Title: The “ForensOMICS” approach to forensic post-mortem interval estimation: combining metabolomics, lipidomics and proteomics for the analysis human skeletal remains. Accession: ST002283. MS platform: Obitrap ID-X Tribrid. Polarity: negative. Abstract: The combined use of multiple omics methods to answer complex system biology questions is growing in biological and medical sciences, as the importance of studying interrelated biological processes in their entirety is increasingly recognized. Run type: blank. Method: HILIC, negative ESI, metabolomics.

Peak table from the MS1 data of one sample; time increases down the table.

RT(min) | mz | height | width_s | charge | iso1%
11.13 | 316.847 | 1.3e4 | 8 | - | -
11.13 | 276.919 | 7.7e3 | 4 | - | -
11.14 | 187.889 | 1.6e4 | 7 | - | -
11.14 | 260.907 | 7.7e3 | 5 | - | -
11.15 | 200.953 | 1.6e4 | 37 | - | -
11.15 | 284.920 | 7.7e3 | 11 | - | -
11.15 | 242.873 | 6.7e4 | 10 | - | -
11.15 | 315.848 | 1.5e4 | 7 | - | -
11.16 | 369.097 | 2.9e4 | 57 | - | -
11.16 | 449.160 | 1.6e4 | 78 | - | -
11.16 | 264.907 | 1.6e4 | 8 | - | -
11.16 | 282.918 | 1.1e4 | 7 | - | -
11.16 | 308.858 | 9.9e3 | 6 | - | -
11.16 | 320.850 | 8.4e3 | 8 | - | -
11.16 | 314.930 | 3.5e4 | 30 | - | -
11.16 | 119.035 | 2.3e4 | 12 | - | -
11.16 | 261.907 | 1.1e4 | 7 | - | -
11.16 | 317.848 | 9.8e3 | 9 | - | -
11.16 | 244.976 | 7.5e3 | 6 | - | -
11.16 | 263.908 | 7.4e3 | 7 | - | -
11.17 | 160.893 | 6.3e4 | 8 | - | -
11.17 | 190.888 | 2.3e4 | 8 | - | -
11.17 | 318.848 | 2.1e4 | 11 | - | -
11.17 | 350.860 | 1.4e4 | 19 | - | -
11.17 | 358.081 | 1.3e4 | 10 | - | -
11.17 | 307.085 | 8.4e3 | 33 | - | -
11.17 | 314.848 | 8.4e3 | 6 | - | -
11.17 | 239.871 | 6.7e4 | 9 | - | -
11.17 | 159.894 | 6.0e4 | 8 | - | -
11.17 | 186.888 | 9.3e3 | 7 | - | -
11.17 | 304.927 | 9.0e3 | 3 | - | -
11.18 | 156.895 | 5.2e4 | 8 | - | -
11.18 | 161.894 | 3.9e4 | 9 | - | -
11.18 | 158.893 | 3.8e4 | 8 | - | -
11.18 | 312.849 | 1.3e4 | 7 | - | -
11.18 | 197.093 | 1.1e4 | 88 | - | -
11.18 | 192.088 | 9.9e3 | 19 | - | -
11.18 | 279.918 | 7.6e3 | 7 | - | -
11.18 | 188.888 | 1.7e4 | 8 | - | -
11.18 | 262.906 | 1.3e4 | 8 | - | -
11.18 | 192.890 | 1.2e4 | 8 | - | -
11.18 | 295.920 | 9.5e3 | 12 | - | -
11.18 | 266.909 | 7.9e3 | 8 | - | -
11.19 | 164.896 | 3.6e4 | 9 | - | -
11.19 | 258.908 | 1.1e4 | 9 | - | -
11.19 | 252.978 | 1.0e4 | 12 | - | -
11.19 | 280.917 | 8.3e3 | 8 | - | -
11.19 | 235.872 | 7.5e3 | 7 | - | -
11.19 | 184.890 | 1.5e4 | 8 | - | -
11.20 | 189.889 | 1.0e4 | 6 | - | -
11.20 | 241.870 | 9.5e3 | 6 | - | -
11.22 | 122.025 | 3.6e4 | 10 | - | -
11.22 | 211.082 | 1.8e4 | 15 | - | -
11.22 | 105.019 | 1.1e4 | 17 | - | -
11.23 | 116.934 | 1.0e4 | 6 | - | -
11.23 | 383.113 | 1.1e4 | 8 | - | -
11.23 | 209.934 | 8.7e3 | 29 | - | -
11.25 | 173.409 | 1.0e4 | 4 | - | -
11.25 | 200.023 | 5.0e4 | 80 | - | -
11.25 | 217.072 | 8.0e3 | 9 | - | -
11.26 | 247.990 | 2.0e4 | 18 | - | -
11.26 | 363.112 | 1.2e4 | 33 | - | -
11.26 | 210.932 | 3.0e4 | 20 | - | -
11.26 | 173.004 | 2.5e4 | 5 | - | -
11.26 | 203.056 | 1.7e4 | 9 | - | -
11.26 | 191.056 | 1.3e4 | 7 | - | -
11.26 | 175.001 | 1.1e4 | 3 | - | -
11.27 | 273.883 | 2.4e4 | 3 | - | -
11.27 | 270.890 | 1.1e4 | 2 | - | -
11.27 | 390.892 | 1.1e4 | 3 | - | -
11.27 | 267.054 | 1.1e4 | 25 | - | -
11.27 | 254.917 | 6.4e4 | 4 | - | -
11.27 | 322.904 | 2.7e4 | 4 | - | -
11.27 | 278.940 | 2.1e4 | 1 | - | -
11.27 | 234.958 | 2.0e4 | 3 | - | -
11.27 | 336.898 | 1.7e4 | 5 | - | -
11.27 | 300.968 | 1.6e4 | 4 | - | -
11.27 | 239.023 | 1.5e4 | 3 | - | -
11.27 | 335.080 | 1.4e4 | 2 | - | -
11.27 | 380.842 | 1.2e4 | 2 | - | -
11.27 | 231.015 | 1.2e4 | 2 | - | -
11.27 | 114.934 | 1.1e4 | 10 | - | -
11.27 | 245.067 | 8.1e3 | 2 | - | -
11.27 | 323.080 | 7.6e3 | 3 | - | -
11.27 | 231.051 | 7.6e3 | 1 | - | -
11.27 | 321.064 | 7.2e3 | 9 | - | -
11.28 | 196.903 | 6.6e4 | 2 | - | -
11.28 | 328.861 | 3.5e4 | 2 | - | -
11.28 | 117.929 | 2.7e4 | 87 | - | -
11.28 | 232.935 | 2.3e4 | 3 | - | -
11.28 | 412.887 | 2.1e4 | 2 | - | -
11.28 | 311.169 | 1.9e4 | 3 | - | -
11.28 | 340.796 | 1.6e4 | 1 | - | -
11.28 | 382.843 | 1.4e4 | 2 | - | -
11.28 | 334.797 | 1.3e4 | 2 | - | -
11.28 | 396.848 | 1.3e4 | 2 | - | -
11.28 | 274.880 | 1.3e4 | 4 | - | -
11.28 | 337.797 | 1.2e4 | 2 | - | -
11.28 | 352.902 | 1.2e4 | 2 | - | -
11.28 | 223.025 | 1.2e4 | 2 | - | -
